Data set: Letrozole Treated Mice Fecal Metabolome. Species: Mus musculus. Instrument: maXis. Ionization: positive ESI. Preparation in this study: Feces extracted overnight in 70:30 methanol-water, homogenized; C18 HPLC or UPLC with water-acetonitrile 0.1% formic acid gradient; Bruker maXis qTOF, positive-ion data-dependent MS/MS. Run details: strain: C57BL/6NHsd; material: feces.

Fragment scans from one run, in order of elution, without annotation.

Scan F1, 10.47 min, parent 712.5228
m/z;RelativeIntensity
99.075;227
115.073;342
117.087;857
157.120;502
175.129;999
215.160;275
233.172;967
291.216;239
366.139;419
447.296;242

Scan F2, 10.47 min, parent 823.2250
m/z;RelativeIntensity
99.075;391
115.071;396
117.087;692
133.079;210
157.118;626
175.129;999
233.175;580
505.331;265
820.583;217
823.224;505

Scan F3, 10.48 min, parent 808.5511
m/z;RelativeIntensity
87.041;271
117.087;999
133.079;342
157.120;965
175.131;736
177.110;238
233.176;475
291.211;364
806.894;265
808.544;356

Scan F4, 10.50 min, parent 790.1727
m/z;RelativeIntensity
117.077;999
151.079;159
157.104;536
175.114;868
195.130;195
233.152;739
445.192;223
471.800;169
563.330;135
695.400;244

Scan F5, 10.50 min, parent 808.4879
m/z;RelativeIntensity
101.086;219
115.060;405
117.078;999
133.069;283
157.106;742
175.115;634
177.097;272
233.154;592
291.192;261
337.070;244

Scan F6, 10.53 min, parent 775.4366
m/z;RelativeIntensity
87.023;292
99.061;201
117.068;544
135.076;203
157.094;421
159.110;283
175.102;999
233.134;733
234.139;228
291.169;219

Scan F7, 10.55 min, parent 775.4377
m/z;RelativeIntensity
87.026;334
99.062;242
115.052;390
117.067;999
157.094;863
175.103;639
176.106;254
177.082;310
233.134;609
291.169;324

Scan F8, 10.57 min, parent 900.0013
m/z;RelativeIntensity
99.062;295
117.068;662
157.093;433
159.110;339
175.103;836
233.136;663
291.165;463
447.218;334
897.519;424
900.005;999

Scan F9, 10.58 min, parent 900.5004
m/z;RelativeIntensity
99.060;424
117.068;290
175.101;999
186.091;305
206.104;353
233.134;609
273.141;421
291.165;358
898.034;348
900.501;964

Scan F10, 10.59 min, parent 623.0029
m/z;RelativeIntensity
115.052;578
117.066;643
157.092;675
175.102;999
226.910;502
233.136;898
389.190;898
447.219;779
505.252;906
563.279;624

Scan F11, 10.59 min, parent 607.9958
m/z;RelativeIntensity
117.068;792
175.102;621
226.915;426
233.135;701
337.048;658
389.189;353
409.204;315
447.218;999
505.254;459
563.281;758

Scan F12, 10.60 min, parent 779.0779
m/z;RelativeIntensity
99.060;293
101.074;216
117.068;999
133.061;198
157.093;731
175.101;607
197.081;185
233.136;564
274.127;186
291.169;497

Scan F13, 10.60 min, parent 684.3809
m/z;RelativeIntensity
115.054;272
117.068;739
157.093;604
175.103;999
233.134;606
365.078;304
366.080;416
367.083;369
389.187;282
391.169;287

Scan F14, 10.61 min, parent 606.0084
m/z;RelativeIntensity
117.068;822
157.076;424
175.103;999
226.910;381
233.134;461
337.051;425
389.183;684
447.223;752
505.253;715
563.285;535

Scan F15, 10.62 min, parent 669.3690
m/z;RelativeIntensity
117.067;589
157.094;631
175.102;999
215.105;235
233.134;921
291.166;376
447.210;251
463.213;282
505.247;233
637.314;331

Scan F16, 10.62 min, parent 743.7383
m/z;RelativeIntensity
115.054;415
117.069;466
157.093;464
175.102;999
233.135;833
447.216;451
505.253;470
563.280;447
679.353;484
737.382;320

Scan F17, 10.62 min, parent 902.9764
m/z;RelativeIntensity
117.067;316
175.101;457
233.137;250
244.121;256
563.285;330
679.353;317
900.005;626
900.500;914
900.998;508
902.984;999

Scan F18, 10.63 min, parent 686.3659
m/z;RelativeIntensity
117.067;838
157.093;667
175.100;860
186.089;419
233.134;999
291.171;592
391.168;285
447.219;642
563.282;289
681.325;355

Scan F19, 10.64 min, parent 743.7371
m/z;RelativeIntensity
117.068;598
157.092;613
175.102;999
233.137;905
291.167;404
389.188;329
447.220;378
496.753;356
563.288;351
737.384;332

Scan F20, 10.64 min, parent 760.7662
m/z;RelativeIntensity
87.027;214
115.055;535
117.067;851
133.061;248
157.093;320
175.101;999
233.134;672
273.136;209
445.165;419
554.280;195

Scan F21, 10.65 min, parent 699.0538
m/z;RelativeIntensity
99.060;262
115.053;447
117.067;640
157.093;501
175.101;999
233.134;643
291.170;287
447.219;256
505.255;266
667.315;258

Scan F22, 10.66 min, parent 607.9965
m/z;RelativeIntensity
115.051;304
117.067;358
175.102;313
233.136;500
337.049;399
389.184;781
438.220;352
447.220;999
505.254;773
563.285;727

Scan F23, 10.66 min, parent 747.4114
m/z;RelativeIntensity
117.068;417
157.095;410
175.102;784
233.135;999
291.167;329
505.254;198
744.723;432
745.052;423
745.388;501
745.730;264

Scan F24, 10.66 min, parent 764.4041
m/z;RelativeIntensity
99.062;459
115.055;483
117.069;883
157.093;565
175.101;914
197.081;285
215.126;340
233.134;999
337.051;579
764.400;338

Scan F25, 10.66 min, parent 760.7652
m/z;RelativeIntensity
115.051;314
117.068;828
157.092;655
175.101;999
177.081;281
215.126;247
233.134;895
283.129;196
291.168;213
445.156;668

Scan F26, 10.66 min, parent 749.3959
m/z;RelativeIntensity
115.054;329
117.068;559
157.093;639
175.101;999
233.137;552
273.144;245
291.164;271
447.211;229
651.321;237
695.343;232

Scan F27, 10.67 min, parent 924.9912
m/z;RelativeIntensity
157.092;311
159.110;367
273.141;329
331.177;345
447.225;342
921.860;999
922.015;506
922.515;892
923.019;483
924.987;761

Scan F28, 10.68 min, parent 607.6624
m/z;RelativeIntensity
117.068;502
157.095;310
175.102;690
233.134;572
313.148;256
331.156;368
389.187;487
447.222;999
505.256;685
563.294;399

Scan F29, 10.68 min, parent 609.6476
m/z;RelativeIntensity
117.067;230
175.102;207
233.137;261
389.190;413
409.200;267
438.215;175
447.224;487
505.248;425
563.286;316
609.647;999

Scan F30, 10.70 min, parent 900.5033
m/z;RelativeIntensity
117.068;479
157.094;407
175.102;629
186.092;424
233.135;605
244.124;406
273.139;596
302.161;341
898.030;263
900.503;999

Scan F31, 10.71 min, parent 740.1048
m/z;RelativeIntensity
117.068;781
157.095;622
175.102;814
233.134;999
291.169;451
447.217;666
505.259;763
563.287;434
679.352;831
737.381;442

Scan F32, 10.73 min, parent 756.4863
m/z;RelativeIntensity
115.062;374
117.076;845
157.105;442
159.119;247
175.114;999
215.134;364
233.154;702
291.189;366
445.193;381
447.259;334

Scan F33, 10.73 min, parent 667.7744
m/z;RelativeIntensity
117.077;903
157.106;355
175.116;999
191.109;278
233.152;798
291.191;563
389.216;354
405.216;263
505.294;274
563.323;320

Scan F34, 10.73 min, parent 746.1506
m/z;RelativeIntensity
115.061;277
117.077;999
157.104;542
175.117;989
233.154;799
291.191;498
349.231;278
389.217;240
409.230;227
563.330;260

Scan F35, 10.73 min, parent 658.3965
m/z;RelativeIntensity
117.077;568
157.105;295
175.115;459
233.153;690
371.210;291
419.229;393
447.256;380
477.258;293
621.368;307
658.389;999

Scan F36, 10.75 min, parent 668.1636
m/z;RelativeIntensity
99.076;268
115.071;345
117.086;666
157.120;527
175.129;999
233.173;776
389.253;462
447.290;385
463.283;286
637.413;300

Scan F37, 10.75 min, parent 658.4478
m/z;RelativeIntensity
115.071;244
117.087;383
175.130;294
233.172;485
361.214;321
419.262;330
447.287;266
482.310;236
505.331;247
658.446;999

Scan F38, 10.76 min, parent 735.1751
m/z;RelativeIntensity
115.070;260
117.087;951
157.120;988
175.128;922
176.133;260
226.945;383
233.171;999
291.216;336
447.292;363
507.318;351

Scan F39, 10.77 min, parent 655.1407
m/z;RelativeIntensity
117.087;101
157.119;79
175.130;137
186.120;44
233.171;70
337.103;999
338.107;805
339.109;147
419.263;49
447.292;68

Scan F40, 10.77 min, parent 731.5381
m/z;RelativeIntensity
99.078;193
115.071;456
117.087;889
157.121;597
175.129;999
177.110;219
233.173;850
251.184;174
291.215;213
505.337;203

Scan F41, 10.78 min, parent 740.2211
m/z;RelativeIntensity
117.088;671
157.120;499
175.129;922
215.144;370
233.172;999
447.291;395
505.337;406
563.375;506
621.416;399
737.503;458

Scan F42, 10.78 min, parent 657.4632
m/z;RelativeIntensity
115.071;427
117.086;836
157.119;636
175.129;999
233.174;949
419.260;635
447.294;467
477.303;634
505.340;506
651.429;464

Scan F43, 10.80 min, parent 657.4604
m/z;RelativeIntensity
115.071;444
117.089;858
175.129;999
233.172;742
419.257;499
447.291;654
477.304;398
505.333;418
563.381;416
621.418;428

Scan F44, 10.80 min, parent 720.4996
m/z;RelativeIntensity
99.075;174
115.071;222
117.087;752
133.084;218
157.120;285
175.129;999
233.172;856
291.214;228
463.286;224
535.353;180

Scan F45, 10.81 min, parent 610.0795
m/z;RelativeIntensity
117.087;286
233.171;318
337.101;500
351.219;273
389.245;604
438.284;247
447.296;342
505.338;390
563.376;243
610.083;999

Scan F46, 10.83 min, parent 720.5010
m/z;RelativeIntensity
115.072;519
117.086;999
133.081;365
157.119;460
175.132;797
233.174;412
291.218;324
337.100;286
433.274;197
505.329;218

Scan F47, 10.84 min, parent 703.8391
m/z;RelativeIntensity
115.071;55
117.086;132
157.117;54
175.131;169
177.109;54
215.165;47
226.952;48
233.174;142
365.135;999
366.135;79

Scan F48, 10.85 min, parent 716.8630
m/z;RelativeIntensity
115.071;384
117.087;999
157.118;458
175.128;928
215.160;205
233.171;716
234.178;205
291.215;259
419.260;230
621.413;192

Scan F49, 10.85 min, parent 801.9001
m/z;RelativeIntensity
115.070;345
117.087;608
157.118;420
175.130;999
197.112;286
233.171;865
291.213;429
447.290;462
621.417;289
680.469;261

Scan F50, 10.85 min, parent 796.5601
m/z;RelativeIntensity
115.073;300
117.087;658
157.121;859
175.130;683
233.172;999
291.218;286
365.133;384
447.292;394
794.867;286
796.558;305

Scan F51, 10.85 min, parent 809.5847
m/z;RelativeIntensity
115.072;162
117.087;544
133.086;264
157.120;330
175.129;999
226.945;191
231.156;229
233.173;494
291.216;256
524.378;165

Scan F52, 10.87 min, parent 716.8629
m/z;RelativeIntensity
99.077;166
115.071;443
117.087;827
157.121;474
159.135;224
175.132;999
233.172;814
291.215;353
477.302;172
563.375;240

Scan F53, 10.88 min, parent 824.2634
m/z;RelativeIntensity
99.076;217
115.069;290
117.087;565
133.084;258
157.119;670
175.130;999
233.172;512
291.214;334
797.552;162
821.893;233

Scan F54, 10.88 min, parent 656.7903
m/z;RelativeIntensity
117.087;783
175.129;999
233.171;659
337.103;887
338.107;899
339.108;678
389.247;559
447.292;556
563.372;538
651.432;446

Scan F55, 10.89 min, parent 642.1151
m/z;RelativeIntensity
115.071;701
117.089;702
175.131;825
186.120;756
233.173;999
337.102;661
433.274;695
447.286;685
607.401;818
621.418;735

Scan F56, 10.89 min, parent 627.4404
m/z;RelativeIntensity
226.948;413
233.172;683
331.210;383
389.251;531
438.284;378
447.294;565
505.332;394
563.370;894
621.413;365
625.475;999

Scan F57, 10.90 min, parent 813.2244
m/z;RelativeIntensity
117.086;653
133.081;201
157.120;549
159.134;189
175.130;999
233.171;692
291.211;211
349.251;229
431.270;191
549.366;164

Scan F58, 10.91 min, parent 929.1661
m/z;RelativeIntensity
117.089;416
157.119;336
175.130;289
215.141;280
233.173;803
291.214;483
505.336;335
926.695;306
927.183;423
929.167;999

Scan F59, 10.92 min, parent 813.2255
m/z;RelativeIntensity
99.075;371
115.073;341
117.087;799
157.118;629
175.129;999
177.111;359
233.172;897
291.210;536
809.225;323
811.574;308

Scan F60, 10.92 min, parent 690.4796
m/z;RelativeIntensity
115.071;202
117.086;475
133.079;196
157.120;163
175.129;999
186.120;186
233.172;609
291.208;218
389.250;227
447.288;243

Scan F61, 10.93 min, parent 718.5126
m/z;RelativeIntensity
99.075;246
115.070;397
117.087;843
157.119;664
175.130;894
215.142;298
233.172;999
291.217;248
493.297;227
679.458;268

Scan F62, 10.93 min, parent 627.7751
m/z;RelativeIntensity
117.087;734
175.129;594
233.172;585
313.198;400
389.246;733
409.262;619
447.292;999
505.335;599
563.373;414
625.482;551

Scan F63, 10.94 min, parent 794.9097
m/z;RelativeIntensity
87.039;263
99.077;271
117.086;804
133.081;339
157.119;998
159.133;434
175.130;924
215.163;267
233.173;999
291.217;477

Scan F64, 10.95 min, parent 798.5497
m/z;RelativeIntensity
99.076;325
115.071;305
117.087;734
157.119;536
159.133;207
175.130;999
233.171;673
505.329;219
737.497;230
796.223;279

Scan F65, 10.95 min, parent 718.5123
m/z;RelativeIntensity
99.077;222
115.071;315
117.087;604
157.118;264
175.129;999
233.171;567
273.181;204
389.250;267
447.292;338
505.333;236

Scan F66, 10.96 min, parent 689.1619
m/z;RelativeIntensity
117.087;871
157.118;360
175.131;784
186.121;308
233.171;999
291.218;364
477.297;252
504.327;224
579.369;233
621.417;295

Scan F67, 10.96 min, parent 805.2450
m/z;RelativeIntensity
115.069;342
117.088;999
157.120;823
175.130;619
215.162;282
233.172;665
349.257;310
802.878;295
803.215;565
803.561;405

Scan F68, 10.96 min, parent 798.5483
m/z;RelativeIntensity
99.076;351
115.070;833
117.088;574
157.119;919
159.134;324
175.130;978
215.161;364
233.174;999
291.215;423
795.547;390

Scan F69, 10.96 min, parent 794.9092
m/z;RelativeIntensity
99.072;276
115.074;315
117.087;656
157.119;732
159.134;190
175.129;999
233.172;524
291.215;257
447.285;188
737.497;205

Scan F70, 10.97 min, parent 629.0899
m/z;RelativeIntensity
117.087;212
175.129;207
380.245;210
389.247;359
438.281;209
447.294;360
505.329;397
621.414;361
627.495;387
629.089;999

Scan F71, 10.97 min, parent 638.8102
m/z;RelativeIntensity
117.087;999
175.129;883
233.172;871
291.212;528
337.098;493
375.233;518
433.277;404
447.286;450
491.315;446
505.332;432

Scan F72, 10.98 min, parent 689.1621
m/z;RelativeIntensity
117.087;999
157.118;714
175.128;838
233.173;825
291.217;296
447.291;304
505.335;286
563.374;271
621.417;244
652.429;211

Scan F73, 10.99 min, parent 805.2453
m/z;RelativeIntensity
117.085;311
157.120;333
159.134;392
175.128;837
215.166;277
233.172;999
621.412;316
802.881;444
803.215;772
803.550;313

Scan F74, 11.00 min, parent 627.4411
m/z;RelativeIntensity
175.128;438
186.122;396
215.141;384
233.171;783
291.214;356
389.253;409
447.293;999
505.333;558
563.374;380
621.415;464

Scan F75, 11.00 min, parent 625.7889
m/z;RelativeIntensity
117.087;659
157.120;420
175.129;999
215.142;379
233.174;676
389.250;719
447.292;976
505.336;723
563.375;763
621.422;767

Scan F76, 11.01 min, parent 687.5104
m/z;RelativeIntensity
99.076;261
115.070;624
117.087;999
157.119;399
175.129;938
233.172;948
291.217;320
447.295;223
563.377;211
621.424;260

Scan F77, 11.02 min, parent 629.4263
m/z;RelativeIntensity
117.088;442
175.131;543
313.194;377
389.248;552
447.294;733
505.332;699
563.373;410
621.417;638
627.495;858
629.426;999

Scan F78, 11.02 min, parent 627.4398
m/z;RelativeIntensity
117.086;497
175.130;752
186.121;346
233.173;401
389.248;609
447.292;979
505.335;999
563.378;488
621.420;490
625.482;301

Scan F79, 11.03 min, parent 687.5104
m/z;RelativeIntensity
117.086;860
157.118;456
175.131;999
233.173;666
291.216;382
349.252;252
389.249;275
563.374;231
637.422;252
679.452;226

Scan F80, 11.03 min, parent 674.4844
m/z;RelativeIntensity
117.087;441
157.119;257
175.130;343
186.120;170
226.947;217
233.172;428
337.103;668
365.135;999
447.296;166
593.387;202

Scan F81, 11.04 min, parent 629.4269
m/z;RelativeIntensity
186.120;382
233.171;361
389.248;650
409.265;307
447.293;671
505.336;640
563.377;436
621.417;309
627.497;874
629.426;999

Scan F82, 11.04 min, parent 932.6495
m/z;RelativeIntensity
117.087;457
157.118;333
175.128;374
244.163;341
273.187;377
679.461;317
929.166;405
929.676;999
930.171;886
932.645;826

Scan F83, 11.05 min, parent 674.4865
m/z;RelativeIntensity
117.087;283
157.119;153
175.132;436
186.117;147
226.950;155
233.174;352
337.102;429
365.132;999
447.292;182
477.302;135

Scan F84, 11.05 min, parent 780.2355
m/z;RelativeIntensity
117.087;657
133.084;210
157.119;999
158.119;337
175.130;801
233.172;561
253.162;240
291.213;390
349.252;236
618.445;216

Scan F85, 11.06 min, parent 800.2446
m/z;RelativeIntensity
115.071;519
117.089;585
157.120;645
175.130;999
186.119;357
215.159;354
233.172;719
291.210;342
621.415;414
679.456;508

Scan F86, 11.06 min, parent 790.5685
m/z;RelativeIntensity
117.087;755
157.119;374
175.129;999
215.158;178
233.173;661
234.173;233
291.216;308
389.249;154
445.236;169
447.288;152

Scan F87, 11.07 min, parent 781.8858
m/z;RelativeIntensity
99.075;290
115.071;225
117.087;999
133.083;326
157.118;725
175.131;767
215.158;234
233.170;662
260.163;171
291.213;421

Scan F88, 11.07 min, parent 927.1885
m/z;RelativeIntensity
117.087;653
159.134;396
175.131;675
215.143;571
233.172;999
273.184;377
291.213;471
331.231;359
679.459;395
927.189;693

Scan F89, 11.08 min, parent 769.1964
m/z;RelativeIntensity
99.075;266
117.086;665
157.118;629
175.130;999
226.947;357
233.173;749
362.933;270
447.290;273
505.325;247
767.513;364

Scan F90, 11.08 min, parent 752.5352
m/z;RelativeIntensity
87.042;282
99.079;280
117.087;654
157.118;369
175.130;921
233.171;999
291.214;262
405.246;252
512.328;217
709.477;228

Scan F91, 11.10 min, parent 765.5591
m/z;RelativeIntensity
115.073;357
117.087;999
157.118;436
175.131;951
177.108;406
215.144;248
216.922;243
226.947;227
233.170;840
349.257;263

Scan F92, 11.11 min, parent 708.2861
m/z;RelativeIntensity
117.086;48
365.134;999
366.138;225
367.141;50

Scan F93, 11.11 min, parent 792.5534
m/z;RelativeIntensity
99.074;240
117.088;839
157.117;669
175.130;665
186.120;233
233.172;999
291.214;432
349.257;355
447.291;235
621.410;258

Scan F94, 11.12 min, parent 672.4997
m/z;RelativeIntensity
115.070;379
117.087;613
157.119;339
175.131;999
233.173;895
291.214;400
389.253;313
447.294;423
477.300;251
563.378;307

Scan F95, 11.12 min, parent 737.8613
m/z;RelativeIntensity
115.071;277
117.087;654
157.118;219
175.131;498
224.167;209
233.173;999
291.219;289
447.295;226
505.340;301
563.374;342

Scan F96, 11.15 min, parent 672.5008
m/z;RelativeIntensity
117.088;977
157.119;520
175.131;900
233.171;999
361.219;311
389.250;301
419.262;280
447.296;374
593.394;388
651.426;365

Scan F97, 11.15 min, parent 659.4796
m/z;RelativeIntensity
99.076;326
115.072;461
117.089;760
157.121;562
175.130;999
233.170;553
292.219;210
389.251;328
447.283;209
489.314;220

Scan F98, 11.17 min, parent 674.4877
m/z;RelativeIntensity
117.088;676
157.119;348
175.130;999
186.122;280
233.175;849
273.188;302
337.103;285
365.135;755
389.251;362
621.423;320

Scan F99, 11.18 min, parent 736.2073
m/z;RelativeIntensity
99.076;207
115.071;224
117.086;494
157.119;569
175.129;999
215.164;169
226.951;231
233.173;547
291.223;155
371.237;201

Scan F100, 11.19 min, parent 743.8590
m/z;RelativeIntensity
117.087;984
175.129;999
233.173;902
438.282;408
447.288;700
505.336;598
563.377;606
621.417;434
737.496;512
741.162;411
